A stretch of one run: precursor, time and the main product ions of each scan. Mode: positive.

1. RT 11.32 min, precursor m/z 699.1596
99.0845	32
115.0790	27
117.0947	74
157.1098	26
157.1254	39
175.1370	65
186.1282	32
233.1784	48
351.2278	29
371.2430	28
380.2476	47
389.2529	75
409.2689	73
438.2892	86
438.7921	26
447.2949	100
467.3116	73
467.8116	29
496.3315	68
496.8339	29
505.3352	89
506.3391	26
525.3525	49
554.3739	33
563.3783	80
621.4186	86
679.4608	88
680.4644	26

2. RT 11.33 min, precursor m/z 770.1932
99.0843	4
117.0953	6
157.1246	5
175.1365	4
388.2467	4
389.2512	5
405.2503	4
409.2666	6
417.2660	8
438.2894	5
446.2866	6
447.2942	5
453.2953	4
467.3147	5
475.3087	6
496.3318	5
504.3281	6
505.3361	4
525.3554	5
533.3511	6
562.3676	4
563.3785	5
621.4159	5
679.4568	5
706.4833	4
721.1620	4
737.5013	5
770.1944	100

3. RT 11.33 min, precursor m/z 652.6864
117.0963	5
133.0903	5
175.1350	4
380.2446	4
389.2500	4
409.2694	4
410.2606	3
438.2893	5
438.7903	4
439.2830	4
446.2890	4
447.2886	4
453.2990	4
467.3085	5
496.3326	4
505.3344	3
518.3428	4
518.8423	4
525.3549	6
526.3428	5
527.3231	4
548.3576	4
554.3760	5
554.8781	4
563.3705	4
567.3336	4
649.4240	4
652.6863	100

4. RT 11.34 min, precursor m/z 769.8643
99.0853	3
117.0952	5
175.1360	3
388.2470	3
389.2527	4
409.2708	3
417.2687	3
431.2801	3
438.2933	4
446.2896	4
447.2966	4
467.3135	4
475.3125	5
496.3348	4
504.3321	4
504.8329	4
505.3371	4
525.3556	3
533.3528	4
562.3718	3
563.3794	3
621.4182	4
679.4631	3
695.4576	3
721.1627	3
737.5056	4
753.4980	3
769.8640	100

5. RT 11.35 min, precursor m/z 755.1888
117.0954	5
157.1272	4
175.1375	5
380.2522	3
389.2550	4
409.2710	4
419.2649	4
424.2767	5
438.2900	4
447.2954	4
453.2980	5
467.3118	4
482.3184	5
511.3406	5
525.3529	4
540.3600	5
563.3798	4
621.4208	4
679.4668	4
706.1562	6
706.4891	8
706.8251	6
735.5046	5
735.8377	7
736.1740	4
737.5037	5
751.5215	4
755.1889	100

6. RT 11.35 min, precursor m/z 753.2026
117.0954	23
157.1270	12
175.1377	18
389.2538	17
419.2654	12
438.2913	13
447.2984	15
453.2954	13
467.3148	12
482.3173	13
496.3347	12
511.3391	14
540.3614	11
563.3793	15
621.4251	16
679.4642	16
706.1570	28
706.4873	28
706.8225	21
709.4771	15
735.5040	13
735.8423	12
737.5042	16
750.1800	73
750.5165	100
750.8513	63
751.1862	35
751.5158	17

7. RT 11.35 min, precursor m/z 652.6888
117.0957	5
133.0910	3
233.1798	3
373.2420	3
389.2473	4
409.2683	4
431.2814	4
438.2889	3
447.2923	4
460.3119	3
467.3120	6
467.8102	4
468.3058	3
482.3236	5
489.3265	4
496.3334	5
497.3279	3
505.3185	4
511.3366	4
525.3559	6
525.8538	3
533.3400	3
554.3781	5
583.4041	3
643.4223	3
649.4306	4
650.4355	3
652.6896	100

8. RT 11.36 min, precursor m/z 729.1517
117.0952	8
175.1365	5
389.2557	3
409.2729	3
419.2657	4
424.2754	3
438.2932	5
447.2953	4
453.2946	3
467.3134	4
496.3366	4
505.3316	4
563.3809	4
679.4597	3
706.1558	100
706.4907	99
706.8237	71
707.1592	31
707.4908	15
707.8301	5
711.4800	4
725.5013	50
725.8371	86
726.1725	69
726.5049	33
726.8372	16
727.1761	5
727.4867	6

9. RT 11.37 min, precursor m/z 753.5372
117.0957	45
157.1267	26
175.1384	34
389.2559	28
395.2560	28
424.2773	26
438.2938	35
447.2971	31
453.2988	35
467.3138	36
482.3186	30
496.3356	29
505.3411	30
511.3402	33
525.3573	28
535.3489	25
540.3602	26
621.4222	33
679.4653	36
706.1541	43
706.4916	59
706.8270	48
709.4715	25
737.5101	36
750.1829	70
750.5197	100
750.8566	68
751.1873	31

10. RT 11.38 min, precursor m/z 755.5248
117.0955	5
175.1378	5
233.1795	4
380.2526	5
389.2561	5
395.2557	6
409.2716	4
419.2658	4
424.2753	5
438.2933	7
447.2971	5
453.2975	6
467.3139	6
482.3194	7
496.3351	6
505.3383	5
511.3431	7
540.3632	6
563.3787	4
569.3821	5
679.4660	6
706.1542	5
706.4899	9
706.8252	6
709.4763	4
735.8469	5
737.5075	6
755.5253	100

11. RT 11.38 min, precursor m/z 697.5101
115.0799	30
117.0963	80
157.1266	29
175.1379	64
186.1291	29
233.1800	36
351.2289	28
380.2537	42
389.2573	66
409.2722	71
409.7743	42
438.2916	76
438.7951	31
447.2963	100
467.3150	88
467.8146	43
496.3341	58
496.8344	28
505.3413	80
525.3572	45
554.3751	28
563.3822	62
621.4239	52
679.4681	57
695.2342	26
695.4802	52
695.7277	56
695.9771	32

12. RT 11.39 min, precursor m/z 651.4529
115.0799	34
117.0956	43
175.1384	31
177.1196	31
233.1803	34
371.2499	30
380.2498	31
389.2491	41
402.2625	35
409.2692	40
424.7807	36
433.2795	29
438.2936	36
447.2892	34
467.3126	51
496.3370	47
518.3467	31
547.3665	41
548.3523	30
554.3796	31
569.3839	30
625.3811	33
647.9564	37
648.2005	100
648.4481	95
648.7028	33
648.9482	55
649.1876	32

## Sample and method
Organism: Mus musculus
Mass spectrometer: impact
Study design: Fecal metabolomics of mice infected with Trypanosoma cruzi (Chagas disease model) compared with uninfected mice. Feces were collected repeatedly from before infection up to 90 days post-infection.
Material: feces
Infection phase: post
Extract: 50% methanol
Latitude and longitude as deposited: 32.84 N, 117.26 W
Health: Chagas disease (infected)
Method: LC-MS C18 positive ESI, maXis Impact
Treatment: Trypanosoma cruzi infection (CL+Luc)
Time: day 28 post-infection
Accession: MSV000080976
